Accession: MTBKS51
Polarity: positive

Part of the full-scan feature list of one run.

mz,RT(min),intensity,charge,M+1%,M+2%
620.575,17.24,1.9e2,-,-,-
475.385,17.24,1.8e2,-,-,-
656.545,17.24,1.7e2,-,-,-
584.498,17.24,1.6e2,-,-,-
646.589,17.24,1.5e2,-,-,-
608.562,17.25,2.4e2,-,-,-
505.428,17.25,2.1e2,-,-,-
606.564,17.25,1.9e2,-,-,-
559.471,17.25,1.6e2,-,-,-
531.438,17.26,2.2e2,-,-,-
632.572,17.26,1.8e2,-,-,-
624.587,17.26,1.7e2,-,-,-
526.424,17.28,2.1e2,-,-,-
533.455,17.28,1.9e2,-,-,-
589.496,17.28,1.9e2,-,-,-
573.463,17.29,2.1e2,-,-,-
419.317,17.29,2.0e2,-,-,-
574.493,17.29,1.8e2,-,-,-
634.594,17.29,1.8e2,-,-,-
482.410,17.30,2.2e2,-,-,-
580.541,17.31,2.2e2,-,-,-
508.454,17.31,1.8e2,-,-,-
648.601,17.31,1.8e2,-,-,-
542.433,17.31,1.7e2,-,-,-
591.521,17.31,1.6e2,-,-,-
564.513,17.32,2.1e2,-,-,-
562.497,17.32,2.0e2,-,-,-
496.437,17.32,1.9e2,-,-,-
603.511,17.32,1.6e2,-,-,-
594.560,17.33,2.1e2,-,-,-
505.425,17.33,2.0e2,-,-,-
521.459,17.33,2.0e2,-,-,-
498.393,17.33,1.9e2,-,-,-
578.540,17.33,1.9e2,-,-,-
572.452,17.33,2.4e2,-,-,-
580.530,17.33,2.2e2,-,-,-
550.507,17.33,1.8e2,-,-,-
672.569,17.33,1.7e2,-,-,-
618.567,17.33,1.6e2,-,-,-
636.596,17.34,1.8e2,-,-,-
588.501,17.35,1.7e2,-,-,-
574.490,17.35,1.6e2,-,-,-
560.483,17.35,1.5e2,-,-,-
543.439,17.36,1.9e2,-,-,-
396.327,17.36,1.6e2,-,-,-
763.509,17.37,3.9e2,-,-,-
750.516,17.37,3.1e2,1,62,-
663.457,17.37,2.8e2,1,43,-
708.506,17.37,2.4e2,-,-,-
622.585,17.37,1.8e2,-,-,-
764.527,17.38,4.5e2,1,50,-
663.449,17.38,2.4e2,1,49,-
694.492,17.38,2.4e2,-,-,-
709.521,17.38,1.8e2,-,-,-
563.499,17.38,1.7e2,-,-,-
575.474,17.39,2.1e2,-,-,-
644.547,17.39,1.9e2,-,-,-
449.371,17.40,1.6e2,-,-,-
563.484,17.41,1.9e2,-,-,-
586.476,17.41,1.9e2,-,-,-
549.483,17.41,1.7e2,-,-,-
636.600,17.41,1.6e2,-,-,-
509.462,17.41,1.5e2,-,-,-
517.422,17.42,2.1e2,-,-,-
565.494,17.42,1.9e2,-,-,-
548.483,17.42,1.9e2,-,-,-
700.586,17.42,1.7e2,-,-,-
648.606,17.42,1.6e2,-,-,-
584.493,17.42,1.6e2,-,-,-
602.525,17.42,1.6e2,-,-,-
606.558,17.43,2.0e2,-,-,-
550.499,17.44,1.9e2,-,-,-
589.496,17.44,1.7e2,-,-,-
672.569,17.44,1.6e2,-,-,-
860.660,17.44,1.5e2,1,62,-
576.500,17.44,2.0e2,-,-,-
622.582,17.44,2.0e2,-,-,-
658.515,17.44,1.9e2,-,-,-
632.570,17.44,1.9e2,-,-,-
557.459,17.44,1.8e2,-,-,-
521.455,17.44,1.8e2,-,-,-
602.513,17.44,1.7e2,-,-,-
529.423,17.45,2.5e2,-,-,-
489.396,17.45,2.1e2,-,-,-
517.428,17.45,2.0e2,-,-,-
581.509,17.45,1.8e2,-,-,-
601.498,17.45,1.8e2,-,-,-
816.628,17.45,1.8e2,-,-,-
510.465,17.45,1.8e2,-,-,-
536.482,17.45,1.7e2,-,-,-
552.516,17.45,1.7e2,1,45,-
566.524,17.46,2.2e2,-,-,-
620.571,17.46,2.0e2,-,-,-
505.431,17.46,2.0e2,-,-,-
579.506,17.47,1.8e2,-,-,-
615.502,17.47,1.8e2,-,-,-
702.536,17.47,1.6e2,-,-,-
772.604,17.48,2.2e2,1,58,-
604.535,17.48,2.2e2,-,-,-
617.511,17.48,1.7e2,-,-,-
